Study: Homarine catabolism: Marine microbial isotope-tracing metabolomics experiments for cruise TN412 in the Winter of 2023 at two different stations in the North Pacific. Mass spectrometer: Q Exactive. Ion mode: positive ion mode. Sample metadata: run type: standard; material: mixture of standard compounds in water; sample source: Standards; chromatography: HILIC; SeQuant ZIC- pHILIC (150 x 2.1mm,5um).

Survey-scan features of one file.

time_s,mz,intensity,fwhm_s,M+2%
1430,203.993,2.6e4,49,-
1434,86.061,1.6e5,40,-
1434,76.040,1.1e5,22,-
1435,96.045,5.1e4,42,-
1435,131.082,2.7e4,11,-
1438,134.999,1.8e5,71,-
1438,77.039,1.4e5,26,-
1438,80.035,2.7e4,22,-
1438,123.055,4.4e4,16,-
1439,128.118,8.3e4,12,-
1439,110.060,2.6e4,22,-
1440,88.024,5.7e4,9,-
1440,115.956,2.8e4,19,-
1441,171.102,2.5e4,16,-
1442,142.054,1.1e5,166,-
1442,157.979,8.2e4,63,-
1442,245.095,6.7e4,84,-
1442,177.026,2.7e4,85,-
1443,92.542,2.6e4,24,-
1443,267.976,2.6e4,21,-
1443,247.983,2.5e4,53,-
1443,127.075,2.5e4,70,-
1444,218.003,4.9e4,59,-
1444,192.990,3.2e4,79,-
1445,313.000,1.9e5,212,-
1445,98.060,4.0e4,59,-
1445,202.005,3.0e4,30,-
1446,113.071,2.2e5,65,-
1446,113.116,1.7e5,61,-
1446,88.024,4.8e4,13,-
1446,201.021,3.0e4,71,-
1446,142.035,2.5e4,11,-
1447,72.081,1.1e5,85,-
1447,94.546,9.3e4,18,-
1448,90.092,1.7e5,87,-
1448,173.992,1.5e5,119,-
1448,119.036,8.0e4,59,-
1448,123.055,5.0e4,8,-
1448,89.060,2.6e4,43,-
1448,222.112,2.6e4,11,-
1448,229.950,2.6e4,13,-
1448,73.065,2.6e4,36,-
1449,140.004,2.0e5,8,-
1449,128.118,1.0e5,6,-
1449,176.025,9.9e4,102,-
1449,126.066,7.8e4,29,-
1449,136.087,3.6e4,18,-
1449,122.071,1.3e5,33,-
1449,99.092,4.7e4,16,-
1449,115.095,4.2e4,112,-
1450,104.071,2.2e5,31,-
1450,76.040,2.0e5,44,-
1450,159.016,1.3e5,117,-
1450,120.024,7.4e4,22,-
1450,142.098,7.1e4,14,-
1450,128.082,6.7e4,15,-
1450,156.077,4.5e4,29,-
1450,139.098,4.4e4,23,-
1450,91.042,4.1e4,73,-
1450,105.066,3.3e4,18,-
1450,158.092,2.8e4,9,-
1451,86.084,8.7e4,14,-
1451,117.102,5.2e4,13,-
1451,143.107,4.1e4,11,-
1451,102.029,3.3e4,50,-
1451,100.064,3.0e4,10,-
1451,113.108,2.8e4,24,-
1452,128.118,2.1e5,4,-
1452,112.087,1.4e5,28,-
1452,130.098,8.4e4,11,-
1452,151.098,5.0e4,16,-
1452,141.077,2.7e4,19,-
1453,99.056,1.7e5,75,-
1453,79.018,7.5e4,49,-
1453,155.093,3.3e4,5,-
1453,96.081,2.7e4,26,-
1454,83.038,1.0e5,27,-
1454,136.000,5.3e4,59,-
1454,150.976,4.2e4,62,-
1455,160.012,1.3e5,117,-
1455,134.963,4.9e4,65,-
1455,136.971,2.5e4,37,-
1456,140.004,2.0e5,13,-
1456,91.543,1.5e5,110,-
1456,130.933,1.4e5,78,-
1456,126.091,2.6e4,59,-
1457,159.061,6.3e4,63,-
1457,88.051,4.5e4,63,-
1457,88.024,3.3e4,5,-
1457,111.081,3.1e4,9,-
1458,157.028,1.0e5,60,-
1458,206.934,5.2e4,55,-
1459,111.056,1.1e5,87,-
1459,143.040,8.2e4,240,-
1459,156.983,6.7e4,124,-
1459,208.967,6.3e4,55,-
1459,226.053,5.8e4,80,-
1459,112.051,5.3e4,62,-
1459,239.964,2.6e4,23,-
1460,236.113,8.0e4,63,-
